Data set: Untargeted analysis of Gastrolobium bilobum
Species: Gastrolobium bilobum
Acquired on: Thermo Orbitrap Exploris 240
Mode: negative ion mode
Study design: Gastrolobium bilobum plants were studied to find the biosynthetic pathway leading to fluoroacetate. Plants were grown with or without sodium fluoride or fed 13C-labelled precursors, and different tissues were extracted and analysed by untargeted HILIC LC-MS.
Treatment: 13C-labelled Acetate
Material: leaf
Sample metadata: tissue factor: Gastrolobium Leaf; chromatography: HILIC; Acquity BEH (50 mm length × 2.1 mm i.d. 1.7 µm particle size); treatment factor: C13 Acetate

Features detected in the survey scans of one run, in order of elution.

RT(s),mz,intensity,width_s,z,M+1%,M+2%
131,267.0212,1.7e5,2,-,-,-
131,144.9235,5.4e4,4,-,-,-
131,191.0676,1.7e5,2,-,-,-
131,216.0238,1.7e5,2,-,-,-
131,345.0915,1.6e5,2,-,-,-
131,335.0085,7.0e4,2,-,-,-
131,187.9364,5.6e4,1,-,-,-
132,269.0878,1.1e5,1,-,-,-
132,461.1513,2.1e5,1,-,-,-
132,273.9787,1.8e5,4,-,-,-
132,332.0835,1.4e5,1,-,-,-
132,404.1046,1.5e5,1,-,-,-
132,455.1020,8.0e4,1,-,-,-
132,379.0852,6.6e4,2,-,-,-
132,387.1146,2.3e5,1,-,-,-
132,533.1722,1.3e5,1,-,-,-
132,406.1050,6.9e4,1,-,-,-
132,132.9918,3.9e5,5,-,-,-
132,173.9262,9.4e4,6,-,-,-
132,377.0857,9.4e4,1,-,-,-
132,418.1201,7.6e4,1,-,-,-
132,201.1356,6.5e4,1,-,-,-
132,365.0216,4.9e4,1,-,-,-
133,290.9523,9.7e4,9,-,-,-
133,226.9964,7.8e4,4,-,-,-
133,182.9773,7.4e4,1,-,-,-
133,202.0357,2.5e5,1,-,-,-
133,120.0316,1.9e5,3,-,-,-
133,305.0125,8.3e4,4,-,-,-
133,398.0316,7.4e4,2,-,-,-
133,299.9192,3.3e5,7,-,-,-
133,402.9848,6.9e4,1,-,-,-
133,143.9520,6.0e4,1,-,-,-
133,175.9418,4.9e4,1,-,-,-
133,420.0135,4.9e4,2,-,-,-
133,254.0518,5.4e5,1,-,-,-
133,454.1203,4.7e5,1,1,22,-
133,547.1033,2.2e5,1,1,18,-
133,158.0459,2.1e5,2,-,-,-
133,362.8754,1.7e5,1,-,-,-
133,356.9794,1.6e5,1,-,-,-
133,248.9219,1.6e5,1,-,-,-
133,361.9819,1.5e5,1,-,-,-
133,325.0527,1.4e5,1,-,-,-
133,218.0669,1.3e5,1,-,-,-
133,376.0501,1.3e5,1,-,-,-
133,391.8712,9.9e4,2,-,-,-
133,352.0261,9.5e4,1,-,-,-
133,182.9998,8.5e4,3,-,-,-
133,476.1021,7.8e4,1,-,-,-
133,429.9689,7.4e4,2,-,-,-
133,428.1043,5.8e4,1,-,-,-
133,187.9360,5.0e4,1,-,-,-
134,243.0181,1.9e5,2,-,-,-
134,317.0547,2.0e5,1,-,-,-
134,254.0154,9.7e4,4,-,-,-
134,292.0051,8.9e4,2,-,-,-
134,360.0340,7.4e4,1,-,-,-
134,300.9201,6.7e4,4,-,-,-
134,240.8708,6.4e4,3,-,-,-
134,379.1014,1.1e5,2,-,-,-
134,347.0344,1.1e5,2,-,-,-
134,406.1205,1.8e5,1,-,-,-
134,389.1302,1.6e5,2,-,-,-
134,535.1880,1.1e5,1,-,-,-
134,343.1246,8.9e4,1,-,-,-
134,457.1177,6.9e4,2,-,-,-
134,98.9068,6.9e4,4,-,-,-
134,327.0309,1.8e5,3,-,-,-
134,250.0181,1.3e5,1,-,-,-
134,230.9707,5.0e4,3,-,-,-
134,68.9959,1.2e5,2,-,-,-
134,367.9065,1.0e5,1,-,-,-
135,405.1014,3.3e5,2,-,-,-
135,90.9997,3.0e5,2,-,-,-
135,260.0470,8.1e4,2,-,-,-
135,366.9972,9.8e4,1,-,-,-
135,352.0499,6.9e4,1,-,-,-
135,335.0597,4.7e5,1,-,-,-
135,403.0471,1.4e5,1,-,-,-
135,471.0346,4.8e4,1,-,-,-
135,455.1019,5.8e4,1,-,-,-
135,227.0536,6.3e4,1,-,-,-
135,533.1721,5.0e4,1,-,-,-
135,89.0244,5.0e5,5,-,-,-
135,387.1147,2.1e5,1,-,-,-
135,404.1045,1.5e5,1,-,-,-
135,377.0854,1.0e5,1,-,-,-
135,316.9478,7.4e4,3,-,-,-
135,379.0855,6.4e4,3,-,-,-
135,328.9038,6.0e4,3,-,-,-
136,155.8741,6.4e4,4,-,-,-
136,260.9162,6.4e4,3,-,-,-
136,290.9811,5.9e4,5,-,-,-
136,469.1181,4.9e4,1,-,-,-
136,187.1201,1.5e5,1,-,-,-
136,418.1204,1.1e5,1,-,-,-
136,326.9034,1.0e5,3,-,-,-
136,401.1300,1.0e5,1,-,-,-
136,182.9772,7.8e4,1,-,-,-
136,249.0148,6.8e4,2,-,-,-
136,258.9159,1.4e5,3,-,-,-
136,129.9758,1.2e5,2,-,-,-
136,180.9731,1.1e5,3,-,-,-
136,68.9959,1.1e5,1,-,-,-
136,394.8907,8.8e4,2,-,-,-
136,164.0717,6.0e4,1,-,-,-
136,248.9604,1.4e5,3,-,-,-
136,277.0372,1.2e5,3,-,-,-
136,180.8997,8.9e4,1,-,-,-
136,247.9599,5.7e4,1,-,-,-
136,170.8708,5.5e4,3,-,-,-
136,146.9660,4.9e5,3,-,-,-
136,197.9632,1.8e5,3,-,-,-
136,182.9777,9.5e4,2,-,-,-
137,93.0079,5.2e5,14,-,-,-
137,202.0724,4.8e4,2,-,-,-
137,288.9546,1.4e5,3,-,-,-
137,305.0491,4.1e5,2,1,14,-
137,355.0459,1.8e5,2,-,-,-
137,186.9342,8.7e4,2,-,-,-
137,200.0176,7.9e4,1,-,-,-
137,227.0604,6.3e4,3,-,-,-
137,324.0937,1.5e5,1,-,-,-
137,391.8710,1.1e5,2,-,-,-
137,227.0328,7.4e4,1,-,-,-
137,224.8036,5.8e4,4,-,-,-
137,233.9298,4.6e5,2,-,-,-
137,331.9842,3.4e5,1,-,-,-
137,147.0299,2.8e5,2,-,-,-
137,357.1039,1.5e5,1,-,-,-
137,207.0146,1.5e5,1,-,-,-
137,251.9891,1.4e5,2,-,-,-
137,185.9473,1.3e5,2,-,-,-
137,272.9581,9.7e4,1,-,-,-
137,408.8810,9.3e4,2,-,-,-
137,189.9403,9.2e4,1,-,-,-
137,143.9521,7.1e4,3,-,-,-
137,157.9314,6.4e4,2,-,-,-
137,111.0088,5.5e4,1,-,-,-
137,141.9364,5.4e4,1,-,-,-
137,371.9479,5.4e4,1,-,-,-
137,387.1144,5.3e4,1,-,-,-
137,325.0777,5.2e4,1,-,-,-
137,189.9457,4.9e4,1,-,-,-
137,194.9465,5.4e5,1,-,-,-
137,230.0069,2.4e5,1,-,-,-
137,188.9416,1.9e5,1,-,-,-
137,314.9055,1.8e5,2,-,-,-
137,176.9360,1.6e5,1,-,-,-
137,210.9625,1.5e5,1,-,-,-
137,292.9234,1.4e5,1,-,-,-
137,249.9423,1.3e5,2,-,-,-
137,175.0612,1.3e5,2,-,-,-
137,412.8825,1.0e5,1,-,-,-
137,203.9367,8.0e4,1,-,-,-
137,142.9751,7.6e4,3,-,-,-
137,263.0174,7.3e4,1,-,-,-
137,305.8850,7.0e4,3,-,-,-
137,273.9711,6.8e4,1,-,-,-
137,220.9623,5.3e4,3,-,-,-
137,360.8809,5.1e4,1,-,-,-
137,388.8759,5.1e4,2,-,-,-
137,390.8705,3.4e5,3,-,-,-
137,248.9219,1.8e5,2,-,-,-
137,237.8977,1.1e5,1,-,-,-
137,138.8601,8.5e4,2,-,-,-
137,175.9418,8.4e4,3,-,-,-
137,267.9529,8.2e4,2,-,-,-
137,434.8644,7.2e4,1,-,-,-
137,209.0302,6.4e4,2,-,-,-
137,260.9596,5.9e4,1,-,-,-
138,196.9761,7.9e4,1,-,-,-
138,349.9660,6.4e4,1,-,-,-
138,200.9862,6.3e4,3,-,-,-
138,332.9859,6.0e4,1,-,-,-
138,346.8424,5.8e4,1,-,-,-
138,362.8755,4.4e5,4,1,31,6
138,136.8631,3.6e5,5,-,-,-
138,216.9284,2.1e5,2,-,-,-
138,346.9784,1.2e5,4,-,-,-
138,294.8713,8.8e4,1,-,-,-
138,316.8533,7.2e4,1,-,-,-
138,159.9653,6.4e4,1,-,-,-
138,164.9570,1.8e5,3,-,-,-
138,336.8875,9.7e4,2,-,-,-
138,173.0091,8.4e4,2,-,-,-
138,227.0562,8.3e4,4,-,-,-
138,264.8819,8.3e4,2,-,-,-
138,242.9000,5.6e4,3,-,-,-
138,112.0152,5.1e4,5,-,-,-
138,284.9160,8.4e4,2,-,-,-
138,159.8868,6.1e4,3,-,-,-
138,196.8945,1.4e5,3,-,-,-
138,198.8948,7.0e4,3,-,-,-
138,226.9964,5.8e4,2,-,-,-
138,332.8693,5.7e4,3,-,-,-
139,266.8822,5.6e4,1,-,-,-
139,267.0724,4.8e4,1,-,-,-
139,146.0347,6.5e4,4,-,-,-
139,228.0643,5.9e4,3,-,-,-
139,218.9653,1.3e5,4,-,-,-
139,296.9816,4.3e5,5,1,10,-
139,146.9660,2.1e5,2,-,-,-
139,255.9873,9.8e4,2,-,-,-
139,191.0664,6.6e4,1,-,-,-
139,333.0595,5.8e4,1,-,-,-
139,240.8710,4.8e4,2,-,-,-
139,262.0569,7.1e4,1,-,-,-
140,258.9158,1.1e5,2,-,-,-
140,346.1258,4.9e4,2,-,-,-
140,180.8997,6.7e4,1,-,-,-
140,276.0337,3.1e5,2,-,-,-
140,336.8587,6.4e4,2,-,-,-
140,197.9632,6.3e4,2,-,-,-
140,227.0608,6.0e4,2,-,-,-
140,326.9036,5.6e4,2,-,-,-
140,68.9959,1.3e5,4,-,-,-
140,203.0197,7.1e4,1,-,-,-
140,253.9870,5.3e4,1,-,-,-
140,253.9583,6.4e4,1,-,-,-
140,89.0244,5.0e5,14,-,-,-
140,191.0674,1.0e5,2,-,-,-
140,251.9607,9.1e4,2,-,-,-
140,309.0794,9.0e4,2,-,-,-
140,293.0633,5.6e4,2,-,-,-
140,199.0337,4.9e4,3,-,-,-
141,149.0456,3.3e5,2,-,-,-
141,163.0612,1.1e5,1,-,-,-
141,129.0193,9.3e4,1,-,-,-
141,521.3279,6.0e4,1,-,-,-
141,239.0398,4.9e4,1,-,-,-
141,241.0918,4.9e5,1,-,-,-
141,131.0826,4.4e5,1,-,-,-
141,347.2162,3.3e5,1,-,-,-
141,393.2216,2.3e5,1,-,-,-
141,567.3332,2.1e5,1,-,-,-
141,319.0347,1.7e5,2,-,-,-
141,219.1098,1.3e5,1,-,-,-
141,174.1015,1.2e5,1,-,-,-
141,222.0496,1.2e5,2,-,-,-
141,447.1410,1.0e5,1,-,-,-
141,170.0572,9.8e4,2,-,-,-
141,227.0585,7.9e4,3,-,-,-
141,445.1933,5.8e4,1,-,-,-
141,415.2038,5.3e4,1,-,-,-
141,369.1979,1.2e5,1,-,-,-
141,273.0293,7.3e4,1,-,-,-
141,156.0778,6.7e4,1,-,-,-
141,233.0278,6.0e4,1,-,-,-
141,161.0455,5.8e4,3,-,-,-
141,229.0089,5.7e4,3,-,-,-
141,365.1679,5.6e4,1,-,-,-
141,105.0193,5.4e4,2,-,-,-
141,259.0436,5.5e5,1,1,9,-
141,271.0813,1.2e5,1,-,-,-
141,204.0855,7.3e4,3,-,-,-
141,389.0228,6.5e4,2,-,-,-
141,323.0305,5.2e4,3,-,-,-
141,449.1412,5.2e4,1,-,-,-
141,275.0297,8.4e4,1,-,-,-
141,321.0350,1.4e5,2,-,-,-
141,129.9758,1.2e5,1,-,-,-
142,146.9660,1.3e5,1,-,-,-
142,136.9097,1.2e5,1,-,-,-
142,190.8883,8.8e4,4,-,-,-
142,240.8708,7.3e4,3,-,-,-
142,100.9047,6.0e4,1,-,-,-
142,257.9135,6.5e4,2,-,-,-
142,184.8898,5.6e4,4,-,-,-
142,198.8948,5.5e4,2,-,-,-
142,163.9135,6.5e4,1,-,-,-
142,227.0535,5.7e4,1,-,-,-
142,68.9958,9.7e4,1,-,-,-
142,104.9290,8.6e4,2,-,-,-
142,239.9030,8.4e4,2,-,-,-
142,207.9311,6.5e4,1,-,-,-
142,363.8764,5.8e4,3,-,-,-
142,311.1690,5.7e4,1,-,-,-
142,148.9188,4.4e5,2,-,-,-
142,148.9390,2.6e5,1,-,-,-
142,102.9336,2.2e5,2,-,-,-
142,130.9397,1.2e5,1,-,-,-
142,150.9345,1.2e5,1,-,-,-
142,490.7853,1.2e5,1,-,-,-
142,408.8466,1.2e5,2,-,-,-
142,225.8975,6.9e4,2,-,-,-
142,189.8891,5.1e4,1,-,-,-
142,132.8679,5.2e5,1,-,-,-
142,235.9261,3.5e5,2,-,-,-
142,344.8511,1.7e5,1,-,-,-
142,488.7889,1.5e5,1,-,-,-
142,285.9085,1.4e5,2,-,-,-
142,196.9219,9.9e4,1,-,-,-
142,211.9146,7.7e4,2,-,-,-
142,173.9262,7.3e4,2,-,-,-
142,150.9164,7.1e4,1,-,-,-
142,390.8404,6.3e4,2,-,-,-
142,209.9190,1.8e5,2,-,-,-
142,335.8909,8.9e4,2,-,-,-
142,328.8301,5.2e4,2,-,-,-
142,226.9093,5.1e4,2,-,-,-
143,338.8591,3.8e5,2,1,9,-
143,388.8417,1.0e5,4,-,-,-
143,410.8426,7.0e4,2,-,-,-
143,351.8677,6.4e4,2,-,-,-
143,100.9049,6.1e4,1,-,-,-
143,292.9814,5.3e4,2,-,-,-
143,357.8496,7.6e4,1,-,-,-
143,188.8877,6.4e4,4,-,-,-
143,199.0069,5.7e4,3,-,-,-
143,359.8452,4.9e4,2,-,-,-
143,256.9552,4.9e4,2,-,-,-
143,260.9163,1.3e5,3,-,-,-
143,486.7895,9.7e4,2,-,-,-
143,100.9049,7.1e4,2,-,-,-
143,193.9268,5.6e4,1,-,-,-
143,202.0736,6.2e4,2,-,-,-
143,406.8467,6.2e4,6,-,-,-
144,182.9795,1.1e5,2,-,-,-
144,262.9117,7.0e4,3,-,-,-
144,328.9039,9.0e4,5,-,-,-
144,161.8846,6.8e4,6,-,-,-
144,474.8343,6.1e4,5,-,-,-
145,157.8719,5.8e4,4,-,-,-
145,259.0436,1.3e5,4,-,-,-
145,164.9570,6.0e4,5,-,-,-
145,108.9356,5.6e4,4,-,-,-
145,155.8742,7.0e4,4,-,-,-
145,224.8034,6.4e4,3,-,-,-
145,229.0089,6.4e4,5,-,-,-
145,96.9696,1.1e5,5,-,-,-
145,264.8819,5.1e4,4,-,-,-
145,68.9960,1.2e5,16,-,-,-
146,136.8631,4.7e5,5,-,-,-
146,276.0337,1.5e5,4,-,-,-
146,260.0888,9.9e4,1,-,-,-
146,248.9605,8.4e4,5,-,-,-
146,228.9792,6.3e4,1,-,-,-
146,197.9631,2.0e5,5,-,-,-
146,100.9049,6.1e4,3,-,-,-
146,316.9479,4.8e4,3,-,-,-
146,129.9758,1.9e5,5,-,-,-
146,138.8602,8.7e4,5,-,-,-
146,191.9314,5.3e4,1,-,-,-
146,112.0153,5.0e4,8,-,-,-
146,182.9776,1.2e5,4,-,-,-
146,290.9810,5.3e4,6,-,-,-
146,226.8013,4.9e4,4,-,-,-
146,159.8868,1.1e5,6,-,-,-
146,247.9600,6.4e4,5,-,-,-
146,180.9731,9.7e4,6,-,-,-
146,232.7639,7.3e4,3,-,-,-
147,98.9068,1.8e5,6,-,-,-
147,230.7664,5.0e4,3,-,-,-
147,240.8708,4.9e4,5,-,-,-
147,126.8810,6.4e4,4,-,-,-
147,242.9436,5.9e4,5,-,-,-
147,132.9918,5.7e5,13,-,-,-
147,326.9034,1.8e5,5,-,-,-
147,212.8817,5.0e4,2,-,-,-
147,189.9315,1.8e5,3,-,-,-
147,142.8967,7.6e4,6,-,-,-
147,210.8841,7.3e4,5,-,-,-
147,228.9792,6.9e4,1,-,-,-
147,394.8908,1.1e5,5,-,-,-
147,404.8464,8.7e4,3,-,-,-
147,145.9417,6.4e4,3,-,-,-
147,408.8232,6.3e4,3,-,-,-
147,91.0125,5.8e4,2,-,-,-
147,257.9192,4.9e4,2,-,-,-
147,118.9925,1.6e5,8,-,-,-
147,472.8335,1.2e5,2,-,-,-
147,388.8740,5.8e4,4,-,-,-
148,182.9778,1.2e5,2,-,-,-
148,386.8413,2.1e5,3,1,16,-
148,335.8618,8.6e4,2,-,-,-
148,196.8943,6.5e4,5,-,-,-
148,258.9159,3.4e5,6,-,-,-
148,340.8355,7.6e4,3,-,-,-
148,182.9992,1.1e5,2,-,-,-
148,229.0089,6.6e4,2,-,-,-
148,349.8671,6.2e4,5,-,-,-
148,248.8870,6.1e4,2,-,-,-
148,320.8865,1.1e5,2,-,-,-
148,178.9043,5.6e4,3,-,-,-
149,197.8898,5.3e5,2,-,-,-
149,336.8588,5.0e5,3,-,-,-
149,170.8708,4.8e5,3,-,-,-
149,172.8679,3.3e5,3,-,-,-
149,182.8967,2.5e5,3,-,-,-
149,326.8300,2.0e5,2,-,-,-
149,126.8810,1.3e5,2,-,-,-
149,138.9069,9.2e4,3,-,-,-
149,128.8781,7.5e4,3,-,-,-
149,328.8273,6.7e4,1,-,-,-
149,440.8839,6.6e4,1,-,-,-
149,174.8650,5.7e4,2,-,-,-
149,199.0069,4.8e4,4,-,-,-
149,207.9186,5.1e5,2,-,-,-
